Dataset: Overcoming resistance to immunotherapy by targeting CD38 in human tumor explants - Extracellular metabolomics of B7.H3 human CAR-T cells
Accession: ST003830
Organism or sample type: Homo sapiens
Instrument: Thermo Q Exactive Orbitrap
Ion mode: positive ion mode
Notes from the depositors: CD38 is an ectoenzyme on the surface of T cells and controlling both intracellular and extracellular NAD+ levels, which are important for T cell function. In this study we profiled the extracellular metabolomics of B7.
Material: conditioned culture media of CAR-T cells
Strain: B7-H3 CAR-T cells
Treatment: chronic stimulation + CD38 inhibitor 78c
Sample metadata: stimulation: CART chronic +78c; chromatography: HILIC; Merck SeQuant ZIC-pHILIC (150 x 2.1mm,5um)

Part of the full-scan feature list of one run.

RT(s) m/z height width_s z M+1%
800 124.087 6.8e5 98 - -
800 165.088 4.0e5 70 - -
803 147.106 1.4e6 19 - -
803 130.081 6.6e5 6 - -
804 246.181 3.1e6 17 1 12
804 262.140 6.8e5 24 - -
805 132.077 7.7e5 7 - -
806 130.079 5.0e5 9 - -
806 714.559 3.8e5 21 - -
807 130.106 7.1e5 16 - -
807 147.161 6.9e5 19 - -
807 147.123 4.7e5 15 - -
807 845.437 4.4e5 12 - -
807 130.126 4.1e5 17 - -
807 100.076 3.7e5 42 - -
807 272.113 3.6e5 72 - -
808 128.071 3.3e6 65 - -
808 147.159 5.9e5 14 - -
810 147.118 1.4e6 20 - -
810 147.121 1.0e6 20 - -
810 210.109 6.0e5 22 - -
810 600.284 4.3e5 35 - -
810 857.269 4.1e5 10 - -
811 191.077 3.3e6 22 1 6
811 169.095 2.4e6 19 1 8
811 191.103 1.1e6 21 - -
811 293.218 8.5e5 14 1 15
811 359.164 8.1e5 19 - -
811 131.084 6.1e5 12 - -
811 194.085 5.5e5 37 - -
811 912.867 4.4e5 9 - -
811 714.811 4.3e5 13 - -
811 90.095 4.1e5 17 - -
811 779.610 3.7e5 27 - -
812 112.076 8.7e5 19 - -
812 315.188 7.8e5 19 - -
812 582.274 7.0e5 46 1 28
812 912.598 6.4e5 10 - -
812 99.092 5.7e5 15 - -
812 714.726 4.3e5 7 - -
812 901.732 3.8e5 7 - -
812 102.091 3.7e5 21 - -
813 133.097 1.2e6 15 - -
813 130.092 1.1e6 20 - -
813 101.107 4.6e5 19 - -
813 130.047 4.0e5 16 - -
813 136.100 3.7e5 19 - -
814 147.119 2.2e6 19 - -
814 154.124 7.6e5 16 - -
814 779.428 6.0e5 6 - -
814 147.064 5.9e5 10 - -
814 714.894 3.5e5 8 - -
816 130.081 1.1e6 14 - -
818 118.086 3.5e6 20 - -
825 116.071 3.3e6 24 - -
825 70.065 7.7e5 5 - -
829 118.086 3.0e6 10 - -
829 714.476 3.8e5 9 - -
830 219.083 1.5e6 12 - -
830 242.284 7.9e5 6 - -
834 741.416 4.7e5 7 - -
835 175.108 3.7e6 15 - -
835 157.109 2.1e6 9 - -
835 198.105 4.7e5 33 - -
836 545.327 1.5e6 25 - -
836 714.727 3.7e5 15 - -
837 114.103 2.1e6 20 - -
837 73.063 4.8e5 12 - -
837 74.024 4.0e5 9 - -
839 174.867 4.9e5 10 - -
840 175.058 3.6e6 12 - -
840 697.454 3.5e6 15 1 28
840 175.106 2.5e6 13 - -
840 179.091 1.1e6 31 - -
840 117.074 6.9e5 28 - -
840 371.201 5.5e5 21 - -
840 175.372 4.8e5 17 - -
841 175.136 1.2e6 24 - -
841 175.100 8.4e5 24 - -
841 292.198 6.2e5 25 - -
841 387.187 3.8e5 24 - -
842 157.109 3.2e6 23 - -
842 871.565 1.2e6 10 1 45
842 178.127 6.9e5 18 - -
842 74.024 5.9e5 9 - -
842 893.545 5.7e5 21 - -
843 129.114 6.9e5 16 - -
843 87.079 5.2e5 21 - -
843 180.075 4.0e5 22 - -
844 238.115 1.2e6 25 - -
844 184.124 7.9e5 22 - -
844 351.236 5.1e5 17 - -
844 235.098 4.0e5 22 - -
845 175.134 1.5e6 22 - -
845 131.129 1.1e6 27 - -
845 213.075 8.0e5 30 - -
845 359.239 7.7e5 20 - -
845 220.112 6.6e5 20 - -
847 719.437 1.6e6 22 1 33
847 175.095 1.5e6 21 - -
847 131.101 1.1e6 24 - -
847 387.210 6.9e5 20 - -
847 546.328 4.5e5 26 - -
847 144.138 4.2e5 18 - -
848 112.087 2.6e6 30 - -
848 175.104 1.7e6 18 - -
848 177.119 1.3e6 25 - -
848 128.101 5.8e5 24 - -
849 113.071 4.6e5 44 - -
849 141.051 3.4e5 205 - -
850 175.141 7.7e5 6 - -
852 145.109 3.1e6 25 - -
852 83.060 2.1e6 40 - -
852 114.103 1.3e6 8 - -
852 146.093 7.9e5 21 - -
852 74.097 5.9e5 14 - -
852 567.307 5.8e5 12 1 22
852 174.088 4.2e5 14 - -
852 128.082 4.0e5 21 - -
852 72.081 3.6e5 28 - -
853 118.086 3.5e6 24 - -
853 212.151 8.0e5 46 - -
855 393.194 8.6e5 14 - -
856 219.083 1.4e6 15 - -
856 415.177 4.0e5 8 - -
856 714.725 3.5e5 6 - -
857 128.071 3.7e6 6 - -
858 146.093 6.5e5 8 - -
859 175.113 3.3e6 14 - -
860 127.098 3.5e6 9 - -
860 177.087 1.2e6 28 1 12
860 156.077 9.9e5 12 - -
862 149.071 3.9e5 197 - -
863 253.096 5.1e5 27 - -
865 112.087 2.0e6 218 1 8
870 144.113 5.9e5 20 - -
871 89.071 9.0e5 29 - -
871 190.132 4.1e5 15 - -
874 144.982 5.4e5 190 - -
876 104.071 1.6e6 26 - -
880 235.093 9.0e5 25 1 9
885 70.065 3.7e5 34 - -
885 155.107 3.7e5 191 - -
886 156.077 3.6e6 22 - -
886 114.092 2.1e6 182 - -
886 129.066 7.9e5 70 - -
887 104.071 2.1e6 11 - -
887 116.071 1.9e6 5 - -
887 147.077 1.6e6 85 1 6
887 337.172 1.3e6 116 1 14
887 175.113 7.6e5 21 - -
887 187.225 7.4e5 306 - -
887 202.180 5.9e5 204 - -
891 116.071 1.8e6 102 - -
891 144.066 9.8e5 175 - -
898 104.071 2.0e6 11 - -
903 88.076 1.4e6 195 - -
903 128.107 4.1e5 191 - -
903 172.116 3.5e5 185 - -
906 110.071 4.8e5 174 - -
907 128.071 3.8e6 89 - -
907 171.149 3.5e5 195 - -
909 132.066 9.3e5 166 - -
912 166.098 3.7e5 204 - -
913 194.118 5.9e5 276 - -
917 156.077 3.8e6 21 - -
920 119.082 1.0e6 41 - -
920 309.129 8.8e5 4 - -
924 86.060 4.5e5 182 - -
925 104.071 2.7e6 131 - -
925 262.888 3.9e5 19 - -
926 257.933 9.0e5 19 - -
933 284.197 3.7e5 155 1 20
935 190.108 9.4e5 167 - -
935 272.113 5.2e5 184 - -
938 228.196 8.5e5 185 1 15
940 156.077 3.5e6 51 - -
940 74.097 8.5e5 194 - -
945 202.217 1.2e6 317 - -
946 130.159 2.4e6 198 - -
948 172.133 2.7e6 188 - -
958 367.183 1.7e6 60 - -
959 130.050 1.3e6 131 1 5
959 309.129 1.3e6 5 - -
959 152.047 6.9e5 187 - -
961 239.139 1.5e6 188 - -
968 109.101 5.0e5 188 - -
971 151.601 2.4e6 14 2 11
972 171.113 3.5e6 192 - -
972 143.040 9.3e5 177 - -
974 168.139 5.6e5 183 - -
978 133.105 5.4e5 170 - -
978 176.103 4.5e5 26 - -
980 156.077 3.3e6 7 - -
987 128.071 2.6e6 67 - -
988 291.127 3.5e5 137 - -
995 156.077 3.0e6 25 - -
1003 194.085 4.6e5 196 - -
1008 163.072 1.8e6 12 - -
1008 214.091 5.5e5 198 - -
1014 156.077 3.1e6 27 - -
1019 290.124 2.4e6 147 - -
1035 300.645 1.5e6 184 - -
1035 526.237 9.9e5 33 - -
1035 544.247 7.8e5 20 - -
1035 158.154 6.3e5 198 1 13
1035 600.284 4.4e5 59 - -
1035 146.154 3.5e5 192 - -
1037 148.061 4.6e5 151 - -
1037 105.066 3.7e5 22 - -
1040 263.146 2.5e6 19 - -
1040 135.077 6.4e5 19 - -
1044 194.115 1.2e6 14 - -
1046 144.928 7.5e5 42 - -
1047 140.972 4.9e5 13 - -
1048 128.948 3.3e6 8 - -
1048 234.077 1.4e6 23 - -
1048 180.964 4.8e5 14 - -
1049 582.273 2.7e6 15 1 29
1050 301.147 5.1e5 157 - -
1052 128.947 1.8e6 8 - -
1052 292.876 5.7e5 16 - -
1053 442.901 4.7e5 30 - -
1053 234.822 3.4e5 13 - -
1054 593.833 9.9e5 24 - -
1054 168.938 5.3e5 14 - -
1054 413.266 4.9e5 6 - -
1054 407.189 3.8e5 14 - -
1054 253.932 3.5e5 9 - -
1055 128.992 1.7e6 10 - -
1055 169.980 7.1e5 36 - -
1055 234.902 6.9e5 32 - -
1055 274.890 5.9e5 8 - -
1055 142.967 4.3e5 31 - -
1056 403.886 1.4e6 29 - -
1056 687.802 1.2e6 21 - -
1056 888.741 6.7e5 24 - -
1056 823.296 6.4e5 20 - -
1056 359.896 5.3e5 25 - -
1056 939.749 5.0e5 21 - -
1056 827.741 4.2e5 7 - -
1057 499.827 2.2e6 5 - -
1057 466.841 1.9e6 5 - -
1057 572.805 1.1e6 6 - -
1059 749.802 1.7e6 21 - -
1059 910.723 1.1e6 21 - -
1059 866.726 1.0e6 21 - -
1059 718.833 6.2e5 21 - -
1059 824.766 6.0e5 13 - -
1059 876.277 5.5e5 22 - -
1060 698.766 3.6e6 17 - -
1060 276.914 3.1e6 32 - -
1060 742.758 3.0e6 23 - -
1060 826.740 2.8e6 23 - -
1060 864.785 2.1e6 21 - -
1060 553.815 1.9e6 24 - -
1060 875.776 1.9e6 20 - -
1060 853.794 1.8e6 22 - -
1060 791.794 1.7e6 23 - -
1060 842.803 1.1e6 8 - -
1060 526.832 1.1e6 24 - -
1060 897.758 8.9e5 21 - -
1060 549.869 8.8e5 26 1 53
1060 659.778 7.5e5 22 - -
1060 510.852 7.1e5 22 - -
1060 572.852 6.8e5 26 - -
1060 292.921 6.3e5 21 - -
1060 708.313 6.1e5 16 - -
1060 854.295 5.7e5 22 - -
1060 711.756 5.2e5 6 - -
1060 834.287 5.2e5 24 - -
1060 814.277 4.5e5 9 - -
1060 226.905 3.5e5 17 - -
1061 928.759 2.7e6 23 - -
1061 968.777 2.6e6 25 1 17
1061 855.766 1.4e6 8 - -
1061 802.785 1.4e6 21 - -
1061 950.739 1.3e6 24 - -
1061 813.776 1.2e6 22 - -
1061 623.829 1.1e6 16 - -
1061 531.833 1.0e6 17 1 39
1061 106.972 1.0e6 25 - -
1061 612.839 9.7e5 23 - -
1061 937.777 9.4e5 21 - -
1061 946.794 8.4e5 12 - -
1061 615.814 8.2e5 25 - -
1061 926.785 7.5e5 24 - -
1061 877.748 6.5e5 15 - -
1061 865.285 6.1e5 20 - -
1061 234.934 5.8e5 21 - -
1061 302.905 5.3e5 29 - -
1061 812.305 5.0e5 22 - -
1061 248.931 4.7e5 30 - -
1061 802.817 4.2e5 26 - -
1061 360.897 4.1e5 26 - -
1061 75.201 3.8e5 24 - -
1062 778.830 2.4e6 28 - -
1062 234.930 1.6e6 31 - -
1062 274.926 1.4e6 31 - -
1062 677.814 1.3e6 17 1 47
1062 758.820 1.2e6 13 - -
1062 655.833 1.1e6 29 1 67
1062 634.820 9.4e5 23 - -
1062 823.797 8.9e5 23 - -
1062 625.787 7.9e5 17 - -
1062 781.305 7.2e5 14 - -
1062 885.796 6.9e5 21 - -
1062 104.008 6.3e5 31 - -
1062 700.797 5.3e5 26 - -
1062 739.314 5.0e5 15 - -
1062 896.788 4.3e5 17 - -
1062 235.014 4.1e5 28 - -
1062 740.816 3.8e5 5 - -
1062 695.850 3.5e5 15 - -
1062 784.737 3.5e5 12 - -
1063 447.850 3.2e6 26 - -
1063 727.821 1.6e6 24 - -
1063 718.802 1.4e6 22 - -
1063 954.686 1.2e6 23 - -
1063 426.868 9.6e5 26 - -
1063 751.774 6.9e5 14 - -
1063 709.784 6.1e5 18 - -
1063 761.796 5.3e5 25 - -
1063 316.921 3.7e5 9 - -
1064 274.898 1.5e6 31 - -
1064 685.829 1.3e6 23 - -
1064 128.944 1.1e6 9 - -
1064 128.964 1.1e6 6 - -
1064 603.820 8.6e5 23 - -
1064 519.839 7.4e5 25 - -
1064 783.778 6.5e5 23 1 68
1064 837.726 5.8e5 9 - -
1064 731.754 5.0e5 8 - -
1064 907.277 4.6e5 22 - -
1064 234.821 4.1e5 21 - -
1064 803.287 3.9e5 17 - -
1065 398.885 3.6e6 28 - -
1065 844.776 3.3e6 22 1 20
1065 694.848 3.2e6 28 - -
1065 610.865 2.5e6 29 - -
1065 242.284 1.9e6 29 - -
1065 382.879 1.9e6 30 - -
1065 128.915 1.8e6 7 - -
1065 128.961 1.8e6 23 - -
1065 707.812 1.6e6 23 - -
1065 128.994 1.5e6 9 - -
1065 932.704 1.1e6 23 - -
1065 886.765 1.0e6 21 - -
1065 917.768 1.0e6 21 - -
1065 561.829 1.0e6 20 - -
1065 128.963 9.7e5 17 - -
1065 102.974 8.3e5 28 - -
1065 550.839 8.2e5 15 - -
1065 442.876 5.4e5 25 - -
1065 750.303 5.0e5 18 - -
1065 719.304 4.7e5 18 - -
1065 72.758 4.1e5 25 - -
1065 688.303 3.9e5 9 - -
1065 889.748 3.7e5 21 - -
1065 186.957 3.6e5 31 - -
1067 105.042 2.5e6 18 - -
1067 769.812 1.9e6 24 - -
1067 571.851 1.4e6 24 - -
1067 895.785 1.3e6 24 - -
1067 771.785 1.3e6 21 - -
1067 656.802 1.1e6 14 - -
1067 862.812 9.1e5 26 - -
1067 674.838 8.1e5 23 - -
1067 948.766 7.9e5 25 - -
1067 209.973 6.2e5 11 - -
1067 616.815 5.0e5 24 - -
1067 959.757 4.7e5 23 - -
1067 477.847 3.8e5 13 - -
1067 854.796 3.5e5 8 - -
1068 780.803 2.1e6 23 - -
1068 811.804 1.8e6 24 1 32
1068 425.868 1.6e6 25 - -
1068 464.859 1.6e6 24 - -
1068 696.821 1.6e6 21 - -
1068 665.821 1.5e6 26 - -
1068 866.758 1.3e6 22 - -
1068 729.793 1.3e6 20 - -
1068 990.759 1.2e6 23 - -
1068 643.839 1.1e6 23 - -
1068 488.843 1.1e6 25 - -
1068 740.785 1.0e6 22 - -
1068 404.887 9.3e5 28 - -
1068 340.860 9.1e5 29 - -
1068 762.766 7.3e5 23 - -
1068 380.849 6.6e5 24 - -
1068 793.766 5.6e5 14 - -
1068 504.850 5.4e5 28 - -
1068 770.313 5.4e5 20 - -
1068 634.851 5.3e5 25 - -
1068 843.303 5.1e5 8 - -
1068 929.760 4.6e5 15 - -
1068 908.746 4.5e5 10 - -
1068 423.880 3.9e5 20 - -
1068 979.767 3.7e5 7 - -
1068 77.642 3.6e5 16 - -
